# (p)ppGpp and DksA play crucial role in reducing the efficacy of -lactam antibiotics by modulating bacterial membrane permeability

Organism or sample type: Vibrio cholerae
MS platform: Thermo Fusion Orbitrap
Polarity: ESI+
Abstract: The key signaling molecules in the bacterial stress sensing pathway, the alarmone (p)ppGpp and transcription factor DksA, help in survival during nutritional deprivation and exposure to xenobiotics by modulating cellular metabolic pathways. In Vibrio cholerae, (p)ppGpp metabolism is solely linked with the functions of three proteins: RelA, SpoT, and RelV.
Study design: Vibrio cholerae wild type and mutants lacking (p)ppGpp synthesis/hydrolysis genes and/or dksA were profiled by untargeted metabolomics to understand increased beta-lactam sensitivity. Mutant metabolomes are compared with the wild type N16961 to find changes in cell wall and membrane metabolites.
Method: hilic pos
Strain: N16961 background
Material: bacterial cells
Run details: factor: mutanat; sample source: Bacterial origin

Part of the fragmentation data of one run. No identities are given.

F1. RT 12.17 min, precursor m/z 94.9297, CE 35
51.8433	992
69.3996	935
70.2665	1000
82.4407	835
94.9300	937

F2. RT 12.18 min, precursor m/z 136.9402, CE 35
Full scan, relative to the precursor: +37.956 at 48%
56.0153	387
57.0191	331
81.0702	1000
95.0859	439
119.0361	420

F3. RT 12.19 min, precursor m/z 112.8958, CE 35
54.7800	1000
70.1120	857
72.7701	974
98.9336	971

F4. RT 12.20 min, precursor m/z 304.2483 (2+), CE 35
55.0545	65
69.0703	621
81.5303	63
111.1173	1000
112.8961	160
114.8937	101
173.5361	194
199.1698	178
254.7401	67
507.6657	67

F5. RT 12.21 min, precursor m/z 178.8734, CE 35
62.7488	861
67.6975	1000
67.9080	922
101.3819	801
137.0440	863
138.2421	873
165.3960	904

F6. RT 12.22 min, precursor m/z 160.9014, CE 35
52.8667	543
54.1039	537
77.8449	508
81.6487	524
87.3588	501
92.5837	504
114.6570	596
125.5472	506
131.4372	518
160.9021	1000

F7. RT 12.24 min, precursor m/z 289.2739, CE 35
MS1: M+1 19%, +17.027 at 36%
57.0701	504
59.0494	442
82.0688	273
94.9299	1000
116.1406	302
149.9675	334
149.9742	472
149.9946	354
197.9917	295

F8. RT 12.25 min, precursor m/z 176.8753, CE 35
58.0833	152
126.9382	164
126.9491	171
176.8760	1000

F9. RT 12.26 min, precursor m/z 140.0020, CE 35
59.0231	446
69.0338	1000
99.0416	418

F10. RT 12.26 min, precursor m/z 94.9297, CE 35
56.6841	924
61.7108	1000
64.8676	914

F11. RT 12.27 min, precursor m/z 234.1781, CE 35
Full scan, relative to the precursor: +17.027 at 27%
59.0494	441
134.8933	404
149.9925	640
149.9993	558
160.9018	1000
217.1081	806

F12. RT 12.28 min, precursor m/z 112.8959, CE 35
54.8148	927
59.2878	1000
84.0663	890
86.0375	960
96.5680	971
96.7667	921

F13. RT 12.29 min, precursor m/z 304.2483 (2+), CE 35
60.7676	65
69.0703	723
100.3961	67
111.1173	1000
112.8962	191
114.8937	103
199.1699	242
248.4000	68
349.6319	72
463.5143	75

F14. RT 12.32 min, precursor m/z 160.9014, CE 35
54.0353	639
71.0780	630
110.0417	562
110.0747	527
160.9019	1000

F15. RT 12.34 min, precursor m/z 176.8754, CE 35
50.0411	234
86.9857	314
113.9036	288
176.8758	1000

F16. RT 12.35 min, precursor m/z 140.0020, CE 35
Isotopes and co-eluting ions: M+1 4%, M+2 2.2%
51.7659	335
66.2439	276
69.0338	1000
70.4223	327
84.9943	312
89.3275	310
95.4425	367
106.5936	294
118.7369	304

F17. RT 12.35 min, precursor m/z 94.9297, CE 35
56.9766	726
66.9129	1000
77.8926	677

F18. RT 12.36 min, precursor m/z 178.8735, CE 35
61.0467	502
88.0219	1000
115.1477	471
117.9449	468
149.9936	558
150.0004	801
150.0071	743
155.1828	495
171.8742	505
178.8742	719

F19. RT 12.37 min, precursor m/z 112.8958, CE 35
53.0225	756
74.0621	1000
78.9368	762
84.0367	854
85.9475	910
95.8889	838
110.9896	762

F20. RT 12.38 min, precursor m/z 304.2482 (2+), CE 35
69.0703	580
96.7089	64
111.1174	1000
112.8960	189
121.9958	66
173.5358	142
199.1696	181
205.4079	66
283.2792	65
378.4288	64

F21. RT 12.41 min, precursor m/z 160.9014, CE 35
60.9575	600
115.9838	556
121.9873	623
160.9019	1000

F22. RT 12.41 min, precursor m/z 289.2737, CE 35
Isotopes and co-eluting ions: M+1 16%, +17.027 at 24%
59.0494	496
71.0860	776
94.9300	999
102.0182	476
103.0402	600
112.8962	1000
114.0806	491
125.9598	484
147.0531	502
256.8023	670

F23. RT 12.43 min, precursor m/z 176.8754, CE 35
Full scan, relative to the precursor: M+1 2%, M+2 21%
53.0324	138
59.0494	139
86.8875	134
149.0152	122
161.0974	165
176.8762	1000

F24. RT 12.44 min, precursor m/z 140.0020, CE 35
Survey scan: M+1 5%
54.2622	610
55.6731	634
63.6047	598
65.4637	616
69.0338	1000
76.7476	636
82.5783	611
128.2181	622
128.6566	662

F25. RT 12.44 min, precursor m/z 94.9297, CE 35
54.7059	1000
57.0635	939
57.8427	785
61.2777	902
63.3477	882
81.7440	900
90.9987	825

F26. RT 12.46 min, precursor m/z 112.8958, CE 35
51.9845	792
56.0802	806
95.8989	1000

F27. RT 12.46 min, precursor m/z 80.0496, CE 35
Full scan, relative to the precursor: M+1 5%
53.0388	97
80.0499	1000

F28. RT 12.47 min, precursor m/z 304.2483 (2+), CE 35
54.7166	66
58.5115	69
69.0703	642
111.1173	1000
112.8961	170
126.7607	67
160.9017	69
173.5474	175
199.1692	147
565.2482	90

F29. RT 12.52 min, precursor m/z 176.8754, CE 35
51.6728	152
52.2825	157
54.2720	205
54.2766	168
106.3519	158
111.7921	163
136.6417	175
163.8300	189
176.8762	1000

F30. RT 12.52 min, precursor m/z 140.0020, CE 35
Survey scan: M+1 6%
63.9450	340
69.0338	1000
100.0066	319
101.0739	373

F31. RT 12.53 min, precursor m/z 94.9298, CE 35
53.8057	918
61.2502	1000
67.9246	948
72.8582	873
74.5513	813

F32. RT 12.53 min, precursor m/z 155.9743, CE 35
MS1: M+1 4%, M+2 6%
67.8859	703
69.8903	815
113.0008	699
114.0915	1000
120.0834	780
121.8769	767

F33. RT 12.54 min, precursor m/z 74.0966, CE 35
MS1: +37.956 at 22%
53.1133	348
74.0967	1000

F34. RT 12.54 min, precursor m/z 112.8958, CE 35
90.0051	1000
102.1731	849

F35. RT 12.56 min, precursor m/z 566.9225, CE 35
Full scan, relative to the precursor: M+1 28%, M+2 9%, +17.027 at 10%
50.0483	620
89.0328	601
112.8960	729
120.0132	687
176.8759	1000
233.1358	628
298.0198	620
431.1377	630
460.7322	714
561.9196	689

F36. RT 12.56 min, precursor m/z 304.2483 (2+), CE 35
67.4324	61
69.0703	586
111.1174	1000
112.8961	132
137.3800	58
149.9814	68
149.9948	76
199.1695	176
312.4713	59
444.6499	60

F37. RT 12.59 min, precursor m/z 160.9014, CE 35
51.5698	803
60.1316	806
61.4220	741
65.3561	845
132.5631	820
133.4065	796
160.9017	1000

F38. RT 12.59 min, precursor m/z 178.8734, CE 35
77.0519	536
88.0218	1000
149.9729	604
149.9925	610
178.8738	771

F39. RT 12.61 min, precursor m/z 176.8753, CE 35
52.3095	237
60.1084	205
61.8822	203
73.5305	191
76.8110	217
77.8627	211
86.9980	214
111.1669	250
173.5477	552
176.8759	1000

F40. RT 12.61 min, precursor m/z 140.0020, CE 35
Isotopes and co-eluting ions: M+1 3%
63.8970	252
69.0338	1000
113.0446	282

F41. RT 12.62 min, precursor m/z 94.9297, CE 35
50.0322	877
52.1349	842
53.7101	929
58.7278	785
62.1160	1000
62.6718	852

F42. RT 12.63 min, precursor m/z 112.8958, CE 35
52.3080	688
54.4227	796
54.6820	811
59.2562	750
59.4163	785
61.7483	938
63.4666	770
64.5224	1000
84.9846	738
108.7852	828

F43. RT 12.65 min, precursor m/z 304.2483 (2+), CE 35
50.5837	71
69.0703	571
111.1174	1000
112.8960	171
114.0547	72
114.8933	92
173.5475	168
199.1699	217
544.9653	64
563.1965	64

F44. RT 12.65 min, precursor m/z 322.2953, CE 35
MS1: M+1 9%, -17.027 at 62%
57.0378	268
89.0599	1000
112.8961	771
114.8934	556
160.9019	429
173.0398	290
201.1221	256
201.9357	253
212.8523	317

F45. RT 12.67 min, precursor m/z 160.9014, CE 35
56.6938	803
57.4564	941
86.9010	1000
121.9967	949

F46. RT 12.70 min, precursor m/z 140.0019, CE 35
52.9340	271
69.0338	1000
70.0371	329

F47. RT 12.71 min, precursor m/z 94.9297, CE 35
50.1442	889
50.5318	959
51.3411	885
63.8324	946
68.3221	985
76.8586	1000
80.9070	963
89.3531	889
92.9875	850

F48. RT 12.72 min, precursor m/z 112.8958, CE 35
63.9969	955
86.9087	988
89.9320	976
106.0733	974
112.8960	1000

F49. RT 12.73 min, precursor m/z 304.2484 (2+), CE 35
69.0703	668
89.2454	60
94.9301	66
111.1174	1000
112.8961	162
114.8935	67
125.6908	56
199.1697	161
281.8348	60
338.9550	54

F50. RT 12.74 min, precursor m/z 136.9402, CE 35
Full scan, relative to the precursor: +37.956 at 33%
61.0349	426
81.0702	1000
95.0858	554
109.8641	441

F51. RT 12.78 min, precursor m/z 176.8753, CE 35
54.0488	156
64.0592	170
73.0421	157
78.0664	172
110.0082	170
176.8760	1000

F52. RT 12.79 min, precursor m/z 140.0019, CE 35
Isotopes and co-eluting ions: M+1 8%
58.0490	327
58.9628	323
69.0338	1000
84.9741	407

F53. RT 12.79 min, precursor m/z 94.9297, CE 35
55.6154	755
59.5343	681
59.5422	910
61.7125	690
62.1103	755
64.8415	1000
72.1865	883
80.8553	939
94.9300	793

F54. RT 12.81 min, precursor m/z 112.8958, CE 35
52.5295	938
55.2600	899
56.1915	878
57.2746	967
59.5202	827
62.1526	927
64.6626	874
85.2849	1000
88.6370	976
92.0484	974

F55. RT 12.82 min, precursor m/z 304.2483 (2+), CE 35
69.0703	694
111.1173	1000
112.8961	167
114.8932	77
199.1698	161
203.7032	61
246.0420	64
310.3809	71
376.8641	63
473.6310	65

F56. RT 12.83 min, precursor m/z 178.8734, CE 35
51.3316	841
52.5759	734
53.9953	803
54.4878	815
62.1333	743
77.3816	757
108.2863	775
108.6598	807
133.9450	1000

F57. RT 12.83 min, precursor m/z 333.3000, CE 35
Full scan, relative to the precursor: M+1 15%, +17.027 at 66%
61.0660	694
71.0859	685
82.9741	574
149.9702	656
149.9772	852
149.9907	904
149.9977	772
150.0041	872
176.8762	1000

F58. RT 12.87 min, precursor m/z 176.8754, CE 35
55.1770	139
62.4011	114
64.8202	169
81.4459	105
86.0414	114
99.1719	122
119.3455	131
176.8757	1000

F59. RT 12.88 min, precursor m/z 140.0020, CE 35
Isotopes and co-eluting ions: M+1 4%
69.0338	1000
81.0575	396
98.0343	438

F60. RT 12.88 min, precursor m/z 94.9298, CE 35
50.5253	964
68.7569	915
89.7004	899
92.2642	1000

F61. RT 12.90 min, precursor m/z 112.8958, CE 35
61.9555	859
68.4911	1000
88.4546	944
106.6804	856

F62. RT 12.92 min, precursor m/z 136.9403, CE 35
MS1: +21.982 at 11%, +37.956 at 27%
56.9694	366
81.0702	1000
95.0857	449
130.8881	390

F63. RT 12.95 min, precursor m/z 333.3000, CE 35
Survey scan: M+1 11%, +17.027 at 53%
57.0148	912
61.9717	902
176.8758	950
215.8506	875
254.1874	1000
275.7721	815

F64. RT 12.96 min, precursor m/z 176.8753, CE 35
60.6579	197
65.3410	237
78.0298	198
89.5619	244
103.6284	214
107.8384	253
114.4807	217
151.6606	206
176.8762	1000

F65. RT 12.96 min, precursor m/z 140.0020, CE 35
50.0687	580
62.0402	511
69.0338	1000
77.8738	517

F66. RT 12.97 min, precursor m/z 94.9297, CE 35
64.8807	956
79.1281	817
84.7211	788
87.3779	1000

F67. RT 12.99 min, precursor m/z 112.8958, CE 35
50.8482	525
69.3844	561
84.0451	584
112.8961	1000

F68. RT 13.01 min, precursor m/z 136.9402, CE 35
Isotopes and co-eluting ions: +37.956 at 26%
81.0702	1000
115.8966	506
118.0530	536

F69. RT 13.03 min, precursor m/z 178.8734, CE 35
58.2674	682
77.1902	858
77.2001	818
100.7333	928
160.8864	726
175.5869	760
178.8745	1000

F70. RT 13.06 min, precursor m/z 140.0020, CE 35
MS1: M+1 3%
54.6916	504
61.5813	500
61.7581	453
69.0339	1000
79.6032	467
85.0871	515
88.4698	450
88.6119	455
96.7110	440
106.3436	423

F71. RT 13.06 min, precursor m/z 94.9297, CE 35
62.1593	788
71.4957	875
72.9853	1000
74.6481	765
81.3290	956

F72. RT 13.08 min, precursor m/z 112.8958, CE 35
50.2002	953
52.3127	885
52.5865	847
53.0671	1000
56.8306	822
64.5492	837
77.2476	916
84.5205	974
89.3879	867
90.3500	951

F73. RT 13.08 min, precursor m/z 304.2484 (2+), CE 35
55.0545	58
69.0703	630
111.1173	1000
112.8961	167
114.8934	89
170.3905	63
173.5348	179
182.9011	58
199.1696	249
307.3463	60

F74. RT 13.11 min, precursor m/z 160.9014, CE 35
54.2917	666
57.0554	638
64.8513	684
79.7075	759
84.4443	634
160.9020	1000

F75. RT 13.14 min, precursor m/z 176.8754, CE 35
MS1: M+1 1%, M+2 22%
52.4792	152
53.2132	182
86.2645	184
105.4202	170
159.9016	175
173.5336	275
176.8760	1000

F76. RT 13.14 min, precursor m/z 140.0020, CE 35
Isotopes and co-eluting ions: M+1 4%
57.6473	324
63.4666	271
69.0338	1000
71.3257	290
74.4580	320
76.2021	307
80.2270	308
115.9590	261
133.2769	305

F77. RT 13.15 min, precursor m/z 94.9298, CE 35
58.9343	792
83.8848	902
94.9301	1000

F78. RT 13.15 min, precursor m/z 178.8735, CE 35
50.6333	808
67.4580	764
81.7139	784
85.0059	751
117.7744	938
119.5470	740
173.5482	1000

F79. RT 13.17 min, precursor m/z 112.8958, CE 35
79.0683	556
104.1006	632
112.8959	1000

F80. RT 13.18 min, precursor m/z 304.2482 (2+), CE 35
69.0703	661
111.1174	1000
112.8962	124
114.8937	78
124.1157	62
151.1683	63
173.5351	143
199.1698	148
224.8758	56
270.8368	69

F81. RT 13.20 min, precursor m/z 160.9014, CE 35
77.0082	583
99.0824	516
143.8123	664
160.9023	1000

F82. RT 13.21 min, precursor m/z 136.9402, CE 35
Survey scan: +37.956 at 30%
57.0631	418
62.8905	385
67.0546	478
81.0703	1000
114.1213	405

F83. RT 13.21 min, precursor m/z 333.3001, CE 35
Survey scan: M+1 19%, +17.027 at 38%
59.0494	838
71.0858	770
82.0800	855
85.1012	807
95.0730	832
149.9750	1000
158.8489	750
214.1096	754
281.3268	753
302.3603	810

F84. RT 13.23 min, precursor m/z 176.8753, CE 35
55.9943	142
56.8447	147
70.2772	131
78.0618	139
80.2890	135
127.4959	145
173.5457	305
176.8760	1000

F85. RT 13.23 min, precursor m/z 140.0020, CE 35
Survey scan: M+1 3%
58.9144	397
65.9089	327
69.0337	1000

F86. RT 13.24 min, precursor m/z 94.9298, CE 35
54.8361	917
57.8843	939
84.7885	910
88.3431	1000

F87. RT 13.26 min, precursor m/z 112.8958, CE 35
52.9964	416
56.9870	435
106.9780	446
112.8963	1000

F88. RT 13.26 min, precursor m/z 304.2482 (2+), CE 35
69.0703	594
96.7167	62
111.1174	1000
112.8962	103
114.8937	66
122.7630	59
148.3887	59
199.1704	255
243.2523	57
279.1802	56

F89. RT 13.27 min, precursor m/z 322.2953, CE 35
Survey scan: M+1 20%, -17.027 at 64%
57.0701	339
89.0601	1000
112.8961	765
114.8934	558
160.9017	791
176.8761	319
198.0488	340
253.8938	340
301.1851	345
304.3645	331

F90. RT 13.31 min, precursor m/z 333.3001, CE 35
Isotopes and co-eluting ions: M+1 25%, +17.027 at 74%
61.0743	713
75.9013	686
132.0678	803
176.8758	919
281.8249	1000
328.1100	723
328.2830	827

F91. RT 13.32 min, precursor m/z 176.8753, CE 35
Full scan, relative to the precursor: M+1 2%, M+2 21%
50.9561	158
55.9883	149
56.8195	156
68.7030	150
75.6721	167
97.4043	165
113.2475	163
176.8759	1000

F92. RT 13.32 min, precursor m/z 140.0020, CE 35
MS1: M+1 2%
52.5738	442
58.7971	411
64.0718	356
69.0338	1000
74.6026	365
86.6023	415
108.2361	361
113.7414	374
117.8295	364
136.3471	386

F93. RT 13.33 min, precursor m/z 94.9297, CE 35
51.9961	898
55.0626	998
55.9100	1000
72.0433	979
73.9999	913
86.1202	922

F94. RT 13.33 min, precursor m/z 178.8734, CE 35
75.9345	639
85.1159	673
155.2007	648
174.1112	710
178.8739	1000

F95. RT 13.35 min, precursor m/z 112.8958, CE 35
51.0354	1000
54.9411	921
62.9268	862

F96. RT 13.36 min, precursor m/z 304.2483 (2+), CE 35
69.0703	688
70.7984	58
71.0493	61
111.1173	1000
112.8961	143
173.5346	93
199.1698	208
287.2406	53
322.5491	57
470.1446	53

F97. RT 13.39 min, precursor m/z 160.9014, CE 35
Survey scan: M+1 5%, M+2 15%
56.5924	769
63.9726	733
74.5243	801
86.4817	729
99.2321	798
105.1900	757
138.7981	782
148.4391	733
150.2909	767
160.9023	1000

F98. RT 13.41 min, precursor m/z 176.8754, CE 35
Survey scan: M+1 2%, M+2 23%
55.0431	169
59.9943	153
69.0308	178
81.0893	168
149.0433	165
176.8759	1000

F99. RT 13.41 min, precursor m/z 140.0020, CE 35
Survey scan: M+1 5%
62.0191	405
69.0337	1000
97.9129	443

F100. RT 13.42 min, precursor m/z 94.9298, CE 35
55.4614	932
56.7178	771
57.2242	795
67.6239	1000
79.3693	891
88.6922	805
92.5395	847
94.9299	825
